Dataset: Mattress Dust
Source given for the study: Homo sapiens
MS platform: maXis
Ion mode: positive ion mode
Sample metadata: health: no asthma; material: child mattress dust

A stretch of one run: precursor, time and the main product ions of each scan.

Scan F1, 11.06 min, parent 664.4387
{"mz_values": [117.0928, 133.0855, 144.0755, 166.0891, 177.1116, 188.1024, 221.1351, 377.2107, 661.4775, 664.4362], "intensity_values": [1, 5, 4, 2, 4, 2, 2, 1, 2, 100]}

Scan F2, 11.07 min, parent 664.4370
{"mz_values": [133.0862, 144.0769, 166.0899, 177.1118, 188.1026, 221.1353, 333.1872, 377.2169, 661.4768, 664.4368], "intensity_values": [3, 2, 2, 2, 1, 1, 1, 1, 1, 100]}

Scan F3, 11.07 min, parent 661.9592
{"mz_values": [133.0862, 144.0766, 166.0895, 177.1110, 188.1017, 221.1365, 232.1277, 333.1879, 377.2133, 659.4706], "intensity_values": [34, 33, 24, 39, 19, 18, 11, 10, 21, 100]}

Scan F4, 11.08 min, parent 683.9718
{"mz_values": [124.0836, 133.0862, 144.0756, 166.0910, 177.1108, 188.1000, 210.1154, 221.1394, 333.1900, 421.2429], "intensity_values": [43, 85, 100, 61, 81, 38, 28, 34, 52, 30]}

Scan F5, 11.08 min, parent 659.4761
{"mz_values": [133.0857, 144.0757, 166.0899, 177.1117, 210.1149, 221.1368, 333.1882, 377.2155, 421.2357, 659.4687], "intensity_values": [18, 26, 13, 27, 7, 11, 6, 9, 12, 100]}

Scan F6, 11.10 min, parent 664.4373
{"mz_values": [133.0845, 144.0766, 166.0898, 177.1124, 188.1021, 221.1399, 333.1894, 377.2142, 421.2378, 664.4373], "intensity_values": [3, 3, 2, 2, 2, 1, 1, 1, 1, 100]}

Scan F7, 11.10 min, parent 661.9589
{"mz_values": [133.0859, 144.0763, 166.0889, 177.1127, 188.1011, 221.1375, 265.1646, 333.1881, 377.2122, 659.4710], "intensity_values": [76, 79, 51, 95, 61, 23, 31, 40, 44, 100]}

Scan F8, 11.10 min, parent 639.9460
{"mz_values": [133.0859, 144.0769, 166.0887, 177.1121, 188.1027, 221.1365, 289.1633, 333.1871, 377.2129, 421.2393], "intensity_values": [93, 100, 65, 75, 41, 44, 19, 27, 56, 45]}

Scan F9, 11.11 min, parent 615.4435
{"mz_values": [133.0849, 144.0776, 177.1110, 615.4433], "intensity_values": [4, 4, 3, 100]}

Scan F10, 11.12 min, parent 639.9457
{"mz_values": [133.0856, 144.0755, 166.0892, 177.1108, 188.1019, 221.1364, 333.1880, 377.2154, 421.2430, 455.3295], "intensity_values": [87, 84, 49, 100, 44, 46, 30, 39, 26, 20]}

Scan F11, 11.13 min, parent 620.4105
{"mz_values": [133.0857, 144.0758, 166.0885, 177.1123, 188.1016, 221.1378, 377.2104, 421.2433, 613.3381, 620.4102], "intensity_values": [3, 3, 1, 2, 1, 1, 2, 3, 1, 100]}

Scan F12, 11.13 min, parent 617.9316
{"mz_values": [133.0857, 144.0760, 166.0881, 177.1112, 188.1018, 221.1394, 333.1880, 377.2146, 421.2413, 615.4435], "intensity_values": [100, 95, 81, 93, 73, 25, 40, 38, 36, 97]}

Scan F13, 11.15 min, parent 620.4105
{"mz_values": [133.0857, 144.0761, 166.0899, 177.1099, 188.1027, 221.1359, 333.1885, 377.2155, 421.2383, 620.4102], "intensity_values": [3, 1, 2, 2, 1, 1, 1, 1, 1, 100]}

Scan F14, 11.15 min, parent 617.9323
{"mz_values": [133.0843, 144.0760, 166.0894, 177.1108, 188.1019, 221.1387, 333.1859, 421.2420, 613.3370, 615.4404], "intensity_values": [67, 72, 81, 100, 30, 30, 37, 28, 27, 27]}

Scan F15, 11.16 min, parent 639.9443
{"mz_values": [133.0843, 144.0766, 177.1110, 221.1360, 309.2792], "intensity_values": [100, 61, 65, 84, 51]}

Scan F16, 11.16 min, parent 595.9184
{"mz_values": [133.0853, 144.0764, 166.0890, 177.1111, 188.1017, 221.1363, 333.1875, 377.2127, 421.2399, 569.3183], "intensity_values": [63, 100, 42, 60, 27, 25, 24, 30, 18, 16]}

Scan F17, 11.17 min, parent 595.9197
{"mz_values": [133.0850, 144.0757, 166.0896, 177.1113, 188.1020, 221.1373, 333.1881, 377.2144, 421.2369, 569.3057], "intensity_values": [100, 60, 38, 87, 38, 26, 23, 59, 37, 16]}

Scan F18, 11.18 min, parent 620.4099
{"mz_values": [133.0860, 144.0767, 166.0885, 177.1116, 188.1018, 377.2120, 378.2169, 613.3383, 620.4098], "intensity_values": [3, 4, 3, 3, 2, 4, 2, 2, 100]}

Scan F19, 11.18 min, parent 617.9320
{"mz_values": [133.0860, 144.0753, 166.0887, 177.1118, 333.1842, 377.2133, 507.2661, 615.4464], "intensity_values": [80, 100, 84, 66, 49, 67, 36, 74]}

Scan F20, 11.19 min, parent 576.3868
{"mz_values": [133.0863, 144.0751, 177.1120, 210.1149, 221.1411, 333.1876, 377.2128, 421.2404, 569.3141, 576.3832], "intensity_values": [3, 3, 2, 1, 1, 1, 2, 1, 1, 100]}

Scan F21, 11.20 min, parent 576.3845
{"mz_values": [133.0866, 144.0753, 166.0890, 177.1117, 188.1012, 333.1893, 377.2140, 421.2357, 569.3123, 576.3840], "intensity_values": [3, 3, 2, 3, 1, 2, 1, 1, 2, 100]}

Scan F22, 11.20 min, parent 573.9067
{"mz_values": [133.0862, 144.0752, 166.0893, 177.1113, 188.1018, 221.1370, 333.1878, 377.2141, 421.2392, 569.3162], "intensity_values": [59, 47, 36, 100, 30, 27, 32, 24, 21, 36]}

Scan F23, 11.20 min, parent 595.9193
{"mz_values": [133.0858, 144.0767, 166.0890, 177.1116, 188.1025, 221.1396, 333.1900, 377.2159, 419.2262, 421.2382], "intensity_values": [100, 45, 83, 72, 33, 48, 37, 73, 38, 46]}

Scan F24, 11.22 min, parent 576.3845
{"mz_values": [133.0860, 144.0781, 166.0888, 177.1123, 188.1018, 333.1884, 377.2151, 421.2377, 569.3123, 576.3834], "intensity_values": [3, 4, 1, 3, 2, 2, 3, 1, 2, 100]}

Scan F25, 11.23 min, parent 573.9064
{"mz_values": [133.0861, 144.0766, 166.0895, 177.1122, 221.1394, 333.1906, 377.2143, 421.2373, 525.2842, 569.3134], "intensity_values": [99, 100, 75, 84, 19, 33, 41, 54, 25, 41]}

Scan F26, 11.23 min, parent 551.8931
{"mz_values": [133.0856, 144.0763, 166.0888, 177.1121, 188.1039, 221.1379, 333.1904, 377.2126, 421.2430, 525.2930], "intensity_values": [100, 88, 35, 84, 34, 31, 25, 49, 34, 27]}

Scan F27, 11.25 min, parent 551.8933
{"mz_values": [133.0858, 144.0761, 166.0892, 177.1119, 221.1386, 333.1857, 377.2130, 419.2206, 421.2386, 525.2894], "intensity_values": [100, 80, 74, 65, 29, 42, 60, 32, 29, 38]}

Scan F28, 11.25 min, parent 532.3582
{"mz_values": [133.0858, 144.0762, 166.0905, 177.1117, 377.2168, 421.2314, 481.2625, 525.2909, 526.2916, 532.3578], "intensity_values": [5, 3, 2, 4, 3, 3, 2, 3, 2, 100]}

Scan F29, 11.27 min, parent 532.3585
{"mz_values": [133.0857, 144.0765, 166.0892, 177.1101, 188.1008, 221.1383, 377.2144, 421.2412, 481.2601, 532.3582], "intensity_values": [2, 3, 3, 4, 1, 1, 2, 2, 2, 100]}

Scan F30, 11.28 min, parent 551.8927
{"mz_values": [133.0848, 177.1133, 421.2417], "intensity_values": [100, 46, 47]}

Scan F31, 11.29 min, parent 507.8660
{"mz_values": [133.0854, 144.0776, 166.0882, 177.1109, 265.1648, 289.1601, 333.1867, 377.2127, 481.2664], "intensity_values": [79, 89, 85, 100, 42, 43, 55, 50, 77]}

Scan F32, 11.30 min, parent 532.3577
{"mz_values": [133.0861, 144.0780, 166.0877, 177.1120, 377.2168, 421.2442, 525.2910, 532.3561], "intensity_values": [7, 3, 4, 6, 4, 4, 3, 100]}

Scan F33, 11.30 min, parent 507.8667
{"mz_values": [133.0851, 144.0762, 166.0873, 177.1114, 188.1015, 265.1667, 333.1873, 377.2097, 421.2419, 481.2632], "intensity_values": [56, 59, 40, 100, 23, 20, 29, 34, 27, 27]}

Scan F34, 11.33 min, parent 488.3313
{"mz_values": [133.0856, 177.1107, 481.2649, 488.3310], "intensity_values": [5, 6, 6, 100]}

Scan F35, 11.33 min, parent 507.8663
{"mz_values": [144.0760, 177.1108, 221.1366, 377.2127], "intensity_values": [100, 74, 56, 66]}

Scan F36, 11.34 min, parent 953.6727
{"mz_values": [133.0863, 177.1104, 949.7115, 953.6733], "intensity_values": [2, 2, 2, 100]}

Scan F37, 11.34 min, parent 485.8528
{"mz_values": [133.0862, 144.0768, 177.1136, 333.1839, 377.2129, 421.2388, 481.2572, 483.3575], "intensity_values": [48, 53, 94, 60, 38, 57, 100, 40]}

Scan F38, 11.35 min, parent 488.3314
{"mz_values": [133.0860, 177.1114, 481.2633, 488.3303], "intensity_values": [7, 4, 7, 100]}

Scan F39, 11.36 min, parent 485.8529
{"mz_values": [133.0840, 144.0731, 177.1109, 333.1888, 437.2380, 481.2599], "intensity_values": [100, 95, 80, 71, 67, 70]}

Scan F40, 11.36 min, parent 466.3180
{"mz_values": [133.0862, 466.3174], "intensity_values": [13, 100]}

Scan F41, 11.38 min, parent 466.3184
{"mz_values": [177.1093, 437.2333, 466.3172], "intensity_values": [7, 8, 100]}

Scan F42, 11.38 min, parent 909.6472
{"mz_values": [909.6464], "intensity_values": [100]}

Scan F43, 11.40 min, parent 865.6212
{"mz_values": [865.5217, 865.6218], "intensity_values": [1, 100]}

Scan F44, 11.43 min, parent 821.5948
{"mz_values": [177.1100, 821.5949], "intensity_values": [1, 100]}

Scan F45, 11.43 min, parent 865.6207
{"mz_values": [395.2180, 865.6213], "intensity_values": [5, 100]}

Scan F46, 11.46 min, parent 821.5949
{"mz_values": [309.2782, 821.5947], "intensity_values": [1, 100]}

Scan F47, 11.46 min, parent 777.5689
{"mz_values": [133.0854, 184.0736, 757.5841, 777.5692], "intensity_values": [1, 3, 1, 100]}

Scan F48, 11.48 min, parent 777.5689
{"mz_values": [184.0727, 777.5691], "intensity_values": [3, 100]}

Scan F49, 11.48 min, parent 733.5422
{"mz_values": [178.1131, 733.5427], "intensity_values": [1, 100]}

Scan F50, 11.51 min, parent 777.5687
{"mz_values": [184.0725, 777.5686], "intensity_values": [18, 100]}

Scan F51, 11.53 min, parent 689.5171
{"mz_values": [687.4933, 689.5174], "intensity_values": [1, 100]}

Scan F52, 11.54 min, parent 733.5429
{"mz_values": [184.0731, 731.5282, 733.5423], "intensity_values": [3, 2, 100]}

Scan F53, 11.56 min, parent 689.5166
{"mz_values": [687.4952, 689.5152], "intensity_values": [2, 100]}

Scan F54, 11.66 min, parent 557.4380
{"mz_values": [555.4260, 557.4366], "intensity_values": [4, 100]}

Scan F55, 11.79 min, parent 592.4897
{"mz_values": [282.2786, 283.2635, 309.3251, 590.5945, 592.4899], "intensity_values": [7, 6, 6, 28, 100]}

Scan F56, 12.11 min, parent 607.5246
{"mz_values": [255.2307, 283.2623, 284.2650, 311.2925, 312.2963, 607.5222], "intensity_values": [25, 100, 9, 28, 3, 5]}

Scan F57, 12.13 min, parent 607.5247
{"mz_values": [255.2304, 283.2629, 284.2657, 311.2946, 607.5241], "intensity_values": [24, 100, 8, 18, 5]}

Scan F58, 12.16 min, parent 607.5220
{"mz_values": [255.2314, 283.2629, 284.2654, 311.2940, 312.2967, 607.5243], "intensity_values": [22, 100, 13, 25, 2, 6]}

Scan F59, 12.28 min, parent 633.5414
{"mz_values": [281.2480, 283.2622, 284.2653, 309.2777, 310.2809, 311.2923, 633.5403], "intensity_values": [11, 100, 9, 83, 12, 18, 15]}

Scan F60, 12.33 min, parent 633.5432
{"mz_values": [281.2475, 282.2500, 283.2618, 284.2663, 309.2780, 310.2798, 311.2943, 354.3362, 633.5422], "intensity_values": [12, 3, 100, 6, 81, 12, 14, 3, 26]}

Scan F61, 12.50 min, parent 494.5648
{"mz_values": [270.3131, 494.5651], "intensity_values": [9, 100]}

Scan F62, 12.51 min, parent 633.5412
{"mz_values": [281.2455, 283.2616, 284.2665, 309.2778, 310.2801, 311.2945, 354.3333, 631.4202, 631.9180, 633.5393], "intensity_values": [17, 100, 7, 87, 9, 21, 9, 14, 7, 33]}

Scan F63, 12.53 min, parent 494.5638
{"mz_values": [270.3145, 494.5642], "intensity_values": [5, 100]}

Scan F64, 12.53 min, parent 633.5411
{"mz_values": [281.2468, 283.2620, 284.2650, 309.2770, 310.2811, 311.2936, 354.3390, 631.4226, 631.9216, 633.5408], "intensity_values": [16, 100, 8, 99, 6, 22, 5, 7, 10, 31]}

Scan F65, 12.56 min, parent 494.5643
{"mz_values": [270.3153, 494.5651], "intensity_values": [8, 100]}

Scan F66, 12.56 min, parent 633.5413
{"mz_values": [199.1672, 281.2456, 283.2619, 284.2652, 309.2782, 310.2788, 311.2922, 354.3364, 631.4189, 633.5418], "intensity_values": [6, 13, 100, 8, 83, 7, 16, 4, 5, 39]}

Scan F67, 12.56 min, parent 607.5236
{"mz_values": [227.2005, 255.2307, 283.2624, 284.2646, 311.2935, 607.5233], "intensity_values": [3, 28, 100, 7, 15, 15]}

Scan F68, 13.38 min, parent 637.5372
{"mz_values": [283.2628, 284.2657, 285.2678, 309.2767, 311.2937, 312.2963, 313.2977, 635.5237, 637.5381], "intensity_values": [70, 12, 3, 2, 59, 14, 2, 3, 100]}

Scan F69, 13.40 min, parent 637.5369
{"mz_values": [283.2620, 284.2653, 311.2938, 312.2980, 637.5377], "intensity_values": [56, 16, 49, 13, 100]}

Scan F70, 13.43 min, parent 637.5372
{"mz_values": [283.2628, 284.2649, 285.2657, 309.2788, 311.2940, 312.2968, 313.2986, 637.5378], "intensity_values": [62, 15, 2, 2, 61, 11, 2, 100]}

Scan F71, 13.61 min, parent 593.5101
{"mz_values": [593.5109], "intensity_values": [100]}

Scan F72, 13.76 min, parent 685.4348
{"mz_values": [685.4356], "intensity_values": [100]}
